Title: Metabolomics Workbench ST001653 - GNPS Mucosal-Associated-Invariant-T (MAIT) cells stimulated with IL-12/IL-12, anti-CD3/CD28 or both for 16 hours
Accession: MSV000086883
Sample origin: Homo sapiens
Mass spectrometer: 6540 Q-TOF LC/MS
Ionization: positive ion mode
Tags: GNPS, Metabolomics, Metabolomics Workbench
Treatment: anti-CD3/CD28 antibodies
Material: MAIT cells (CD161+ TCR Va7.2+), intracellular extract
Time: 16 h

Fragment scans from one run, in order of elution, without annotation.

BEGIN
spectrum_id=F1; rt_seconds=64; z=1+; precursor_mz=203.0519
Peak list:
74.938|13
84.081|100
112.109|36
113.114|59
113.150|4
129.137|62
END

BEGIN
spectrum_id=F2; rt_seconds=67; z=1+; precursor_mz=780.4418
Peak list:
254.822|19
254.948|6
256.822|93
297.287|6
331.082|5
430.695|90
432.687|30
438.224|5
490.872|5
546.614|15
548.607|12
548.641|5
548.892|8
550.602|30
604.549|26
605.163|24
605.854|4
606.566|14
607.850|8
608.564|9
662.516|28
664.521|100
664.740|12
665.763|5
666.520|13
677.818|9
723.377|5
724.472|21
END

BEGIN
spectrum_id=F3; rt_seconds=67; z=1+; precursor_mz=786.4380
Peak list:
147.069|31
316.775|87
318.770|12
430.698|45
438.683|30
438.721|27
449.252|8
490.652|46
492.701|4
550.599|39
550.650|3
552.877|12
581.304|5
608.554|49
610.557|45
610.583|19
620.015|20
657.797|7
666.523|54
666.552|27
668.519|100
668.666|5
671.070|8
720.478|31
726.474|19
735.304|27
END

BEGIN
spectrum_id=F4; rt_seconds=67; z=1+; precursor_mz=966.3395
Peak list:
96.919|100
96.943|16
123.882|19
264.972|12
317.909|15
346.799|17
482.750|8
532.695|13
604.938|23
609.645|20
667.735|15
668.514|32
672.506|72
674.550|7
718.864|31
780.677|28
843.564|22
855.002|39
914.292|45
END

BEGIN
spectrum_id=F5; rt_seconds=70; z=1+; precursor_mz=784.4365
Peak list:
80.947|50
96.920|64
138.904|56
258.818|22
314.780|17
315.098|13
372.736|11
430.690|15
433.686|12
434.686|35
436.686|43
548.604|42
550.607|61
552.602|84
608.560|60
610.561|37
666.524|100
667.434|11
668.515|65
668.998|15
670.517|37
671.585|13
683.527|11
690.029|19
726.470|14
728.472|71
728.916|17
784.432|20
END

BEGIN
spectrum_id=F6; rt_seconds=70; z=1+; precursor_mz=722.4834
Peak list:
71.973|9
80.947|16
111.032|6
123.109|5
138.903|11
198.861|13
253.273|4
254.816|14
256.819|50
258.815|9
314.776|8
370.732|22
372.736|100
374.734|16
428.698|19
428.735|5
430.696|37
432.685|9
486.650|6
490.650|81
491.535|7
519.509|9
546.614|14
548.604|16
550.990|4
606.559|37
666.859|12
667.550|6
END

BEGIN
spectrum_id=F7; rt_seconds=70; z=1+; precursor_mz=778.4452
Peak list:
196.861|45
238.105|21
254.820|17
256.813|8
347.854|9
430.688|13
431.210|8
432.694|18
456.001|10
486.650|18
488.653|31
544.615|40
544.661|9
546.612|95
547.191|7
547.505|11
548.610|100
567.472|8
604.574|23
606.566|98
610.470|17
660.535|74
662.526|94
663.911|16
664.526|38
664.919|21
726.154|20
778.446|28
END

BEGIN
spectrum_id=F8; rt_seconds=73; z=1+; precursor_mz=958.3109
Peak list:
80.946|78
82.943|23
126.113|6
256.821|52
256.874|8
267.325|14
399.015|10
500.956|6
550.600|39
552.509|7
552.598|39
606.566|9
662.517|55
662.586|6
666.514|55
668.505|19
724.492|21
757.206|9
782.436|96
783.304|11
783.995|9
784.438|100
785.202|11
785.432|16
786.424|46
786.921|12
844.384|42
900.356|11
END

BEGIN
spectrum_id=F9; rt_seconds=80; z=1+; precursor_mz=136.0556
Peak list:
80.948|56
93.043|22
107.072|14
119.034|100
119.076|4
END

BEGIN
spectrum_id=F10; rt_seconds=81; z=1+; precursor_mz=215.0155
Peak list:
136.964|44
155.031|100
155.069|7
155.100|5
164.877|30
END

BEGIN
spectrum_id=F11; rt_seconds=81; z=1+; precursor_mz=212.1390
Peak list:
86.119|20
96.922|80
96.967|4
124.077|53
124.116|5
212.141|100
END

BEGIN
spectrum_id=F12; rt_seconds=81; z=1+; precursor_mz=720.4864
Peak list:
216.162|5
254.820|56
254.893|4
254.989|9
257.197|18
370.734|4
372.747|18
428.695|62
430.697|35
432.695|26
432.742|3
451.024|23
486.651|5
488.651|100
488.740|4
490.865|13
543.674|24
546.597|10
548.611|55
561.627|7
579.768|38
604.570|23
607.236|3
648.835|46
664.520|29
673.162|8
692.966|9
703.451|14
END
